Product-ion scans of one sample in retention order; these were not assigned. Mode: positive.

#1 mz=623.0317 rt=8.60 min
strong (>30%): 477.990 540.008 558.017 623.034
medium (5-30%): 226.954 289.939 331.955 351.963 393.964 413.976 415.968 455.992 475.992 557.972

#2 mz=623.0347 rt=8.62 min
strong (>30%): 477.989 540.003 558.007 623.028
medium (5-30%): 287.953 329.953 331.952 351.966 393.965 413.974 415.978 455.982 475.959 475.998

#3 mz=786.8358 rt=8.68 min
strong (>30%): 184.074
medium (5-30%): 174.957 184.035 185.079 186.084 200.953 226.954 242.929 310.922 378.913 446.896 722.553 783.565
weak (<5%): 185.057

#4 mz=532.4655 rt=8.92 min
strong (>30%): 532.463
medium (5-30%): 135.007 158.967 192.921 200.952 216.921 226.957
weak (<5%): 190.922 336.798 473.300

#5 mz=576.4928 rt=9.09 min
strong (>30%): 576.489
medium (5-30%): 135.007 270.968 362.978 372.181
weak (<5%): 185.007 200.958 226.943

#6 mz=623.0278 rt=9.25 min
strong (>30%): 475.993 540.004 623.029
medium (5-30%): 216.920 226.947 331.953 351.955 393.968 413.980 455.981 477.956 477.993 539.925 558.023

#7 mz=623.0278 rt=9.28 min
strong (>30%): 226.956 477.986 540.008
medium (5-30%): 134.996 158.966 164.924 200.948 216.917 393.937 393.982 455.983 458.002 475.994 558.007

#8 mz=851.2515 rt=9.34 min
strong (>30%): 223.061 299.062 355.066 356.074 357.071 359.027 371.102 373.077
medium (5-30%): 200.954 226.950 232.905 285.005 429.087 445.116

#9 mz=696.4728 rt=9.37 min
strong (>30%): 560.497 561.502
medium (5-30%): 562.506

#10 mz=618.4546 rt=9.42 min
strong (>30%): 540.002 558.013 560.492 561.504
medium (5-30%): 280.261 291.945 393.964 395.968 455.988 477.991 539.947 557.950 560.311 615.490

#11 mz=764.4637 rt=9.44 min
strong (>30%): 158.965 226.949
medium (5-30%): 216.921 227.954 560.502 561.492
weak (<5%): 148.951 160.975 218.919 219.928 284.925 555.146 561.339 562.519

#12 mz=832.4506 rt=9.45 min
strong (>30%): 158.966 226.952
medium (5-30%): 560.499 561.510
weak (<5%): 216.921 227.956 294.935 560.404 562.512

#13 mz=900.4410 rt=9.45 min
strong (>30%): 226.951
medium (5-30%): 158.967 294.939 560.494 561.501
weak (<5%): 200.965 218.918 227.951 362.928 562.507

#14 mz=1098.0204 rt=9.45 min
strong (>30%): 560.500 561.502
medium (5-30%): 216.921 226.953 352.902 560.389 562.508
weak (<5%): 264.260 284.901 352.880 354.889 420.884 561.385 562.454

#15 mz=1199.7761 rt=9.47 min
strong (>30%): 1199.782
medium (5-30%): 560.503 1197.726 1197.773
weak (<5%): 158.964 216.912 226.955 265.962 299.057 362.921 429.056 430.919 561.489 682.835

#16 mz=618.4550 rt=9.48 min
strong (>30%): 540.008 558.018 560.498 561.495
medium (5-30%): 204.981 218.923 248.983 290.929 311.937 415.969 455.981 477.929 560.411 561.560

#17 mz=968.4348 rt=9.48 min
strong (>30%): 226.951
medium (5-30%): 158.967 294.939 362.917 430.911
weak (<5%): 200.953 228.951 298.013 362.873 430.866 556.977 560.492 599.473 901.731

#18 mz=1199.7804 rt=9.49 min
strong (>30%): 1199.783
weak (<5%): 218.925 226.947 362.920 429.096 430.905 454.840 560.468 561.503 619.283 702.877 1197.654 1197.748 1197.812

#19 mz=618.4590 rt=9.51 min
strong (>30%): 216.922 477.991 540.004 558.005 560.504 561.476
medium (5-30%): 226.957 285.931 290.926 391.981 393.963 475.987 559.015 561.505

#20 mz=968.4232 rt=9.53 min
strong (>30%): 226.950
medium (5-30%): 158.963 200.951 227.958 294.934 362.923
weak (<5%): 162.055 244.967 326.896 430.912 560.484 621.493 901.720 902.724

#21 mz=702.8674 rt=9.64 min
strong (>30%): 226.951
medium (5-30%): 158.969 176.078 200.953 216.927 227.946 294.941 362.923 574.520
weak (<5%): 244.978 575.480 586.477 645.388 646.369

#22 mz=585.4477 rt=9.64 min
strong (>30%): 585.449
medium (5-30%): 107.969 135.010 158.974 175.027 176.068 200.955 226.951 243.938 244.978 254.945 264.274 529.376
weak (<5%): 536.532

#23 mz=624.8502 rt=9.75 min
strong (>30%): 622.026
medium (5-30%): 158.961 216.921 218.920 226.923 226.952 340.345 413.980 477.974 540.003 558.001 560.470 621.927 623.033

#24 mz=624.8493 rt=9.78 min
strong (>30%): 226.951 622.030
medium (5-30%): 158.964 200.955 216.923 218.926 340.358 393.971 476.012 477.984 539.966 540.003 558.024 623.030

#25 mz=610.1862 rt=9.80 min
strong (>30%): 167.056 200.955 239.095 285.007 299.061 355.071 356.065
medium (5-30%): 240.094 241.095 286.015 287.000 303.018 357.072 418.993

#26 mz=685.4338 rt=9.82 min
strong (>30%): 685.433
weak (<5%): 226.957

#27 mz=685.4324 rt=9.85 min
strong (>30%): 685.432

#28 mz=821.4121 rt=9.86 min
strong (>30%): 685.433 686.437
medium (5-30%): 226.947 686.358 687.436
weak (<5%): 158.965 200.949 216.923 685.231 726.463

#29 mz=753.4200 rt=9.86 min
strong (>30%): 685.434 686.436
medium (5-30%): 158.960 216.924 226.953 685.322 687.444
weak (<5%): 218.918 352.895 551.333 685.191 709.385 710.368 711.375

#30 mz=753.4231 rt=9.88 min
strong (>30%): 685.432 686.437
medium (5-30%): 135.006 158.969 216.923 226.945 283.266 354.912 354.951 685.219 687.442 709.333
weak (<5%): 342.867 709.386

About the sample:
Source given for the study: animalia
Mass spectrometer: maXis
Preparation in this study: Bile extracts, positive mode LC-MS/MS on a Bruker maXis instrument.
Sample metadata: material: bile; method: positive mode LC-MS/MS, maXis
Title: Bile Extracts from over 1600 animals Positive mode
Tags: Bile Acids, Animals, Bile Salts
Repository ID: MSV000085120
